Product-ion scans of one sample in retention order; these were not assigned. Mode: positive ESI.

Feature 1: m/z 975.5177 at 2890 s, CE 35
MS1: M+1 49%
Ion m/z: 624.069 691.252 695.387 697.502 739.533 760.024 769.442 775.393 787.379 802.117 826.446 828.676 844.356 862.570 909.671 938.624 956.752 957.476
rel. int.: 94 42 53 58 66 45 50 91 55 57 73 100 76 50 57 88 50 61

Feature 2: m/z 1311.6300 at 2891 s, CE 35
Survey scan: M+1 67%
Ion m/z: 722.618 724.627 826.444 848.428 885.788 928.740 938.916 1014.105 1028.539 1029.685 1125.132 1180.916 1258.477 1265.484 1267.501 1270.408 1272.886 1294.712
rel. int.: 61 45 39 83 36 43 38 100 59 38 41 100 68 36 59 46 70 51

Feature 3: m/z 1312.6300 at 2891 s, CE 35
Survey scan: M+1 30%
Ion m/z: 852.446 860.725 982.712 1060.394 1064.531 1083.094 1093.538 1094.645 1099.714 1121.285 1162.358 1168.456 1181.842 1216.970 1277.620 1280.705 1282.594 1294.817
rel. int.: 57 39 87 58 73 44 56 43 40 70 100 82 80 99 39 44 54 72

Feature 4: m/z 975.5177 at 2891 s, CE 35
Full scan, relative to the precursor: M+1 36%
Ion m/z: 615.153 624.299 642.440 714.565 723.579 775.524 813.248 844.430 848.612 862.002 866.802 892.627 900.749 914.100 922.035 956.365 957.574 963.346
rel. int.: 55 52 78 35 36 88 61 68 41 42 35 65 44 39 44 54 100 52

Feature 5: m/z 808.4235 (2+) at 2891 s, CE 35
Ion m/z: 502.311 506.100 562.185 581.783 582.470 603.215 611.053 614.391 615.349 648.146 658.445 676.907 693.614 764.869 789.782 895.112 1119.736 1157.631
rel. int.: 37 42 45 43 73 38 37 52 56 46 60 89 53 56 100 61 52 36

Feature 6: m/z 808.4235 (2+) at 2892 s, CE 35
Ion m/z: 629.437 644.504 662.214 678.379 695.421 742.744 744.104 746.998 790.371 791.695 796.166 857.057 874.439 875.830 954.561 987.461 988.464 1102.659
rel. int.: 77 9 22 13 15 10 13 10 21 15 10 9 36 10 41 100 20 11

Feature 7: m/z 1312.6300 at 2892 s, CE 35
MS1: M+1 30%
Ion m/z: 814.320 821.658 994.255 1075.349 1095.460 1114.500 1147.617 1163.870 1169.291 1182.016 1188.267 1227.751 1254.768 1267.225 1268.740 1283.046 1294.497 1295.288
rel. int.: 37 30 56 38 30 35 39 72 61 100 32 32 38 30 69 39 71 44

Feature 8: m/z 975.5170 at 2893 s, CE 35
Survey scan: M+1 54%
Ion m/z: 614.442 615.470 624.325 642.460 689.319 723.256 745.977 775.299 810.461 826.502 843.698 844.556 856.522 908.629 921.579 938.778 956.575 957.488
rel. int.: 18 21 28 46 24 31 17 100 30 42 26 22 25 18 17 23 52 53

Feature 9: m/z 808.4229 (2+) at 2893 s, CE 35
Ion m/z: 445.323 462.296 562.350 609.886 610.588 632.549 660.333 676.663 677.641 678.508 695.828 712.174 784.735 790.341 791.573 792.726 968.371 1068.712
rel. int.: 40 19 19 28 20 23 43 27 26 20 54 19 24 67 52 23 100 19

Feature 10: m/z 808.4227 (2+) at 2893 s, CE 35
Ion m/z: 629.493 643.307 648.128 658.527 659.379 676.301 677.391 742.628 772.427 789.443 790.353 791.543 874.597 910.441 954.514 985.832 987.490 1337.572
rel. int.: 24 30 20 24 27 52 26 21 18 42 66 21 21 17 52 20 100 17

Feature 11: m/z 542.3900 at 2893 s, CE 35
Ion m/z: 227.052 313.210 316.294 330.212 331.203 340.149 348.213 349.297 359.131 376.151 377.161 411.217 428.142 477.300 478.234 505.188 523.261 524.346
rel. int.: 12 15 13 22 13 20 46 23 19 100 39 58 12 24 19 11 40 39

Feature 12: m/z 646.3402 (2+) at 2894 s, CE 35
Ion m/z: 283.193 514.408 531.428 555.801 563.397 628.283 630.643 636.846 729.339 823.399 1009.627 1061.682 1079.557 1110.550
rel. int.: 2 4 17 7 59 4 3 2 100 3 20 10 8 18

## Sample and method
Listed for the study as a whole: food metagenome, blank sample
Acquired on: LTQ-FT (Thermo Fisher Scientific)
Sample: food: Natto; organism: food metagenome
Study: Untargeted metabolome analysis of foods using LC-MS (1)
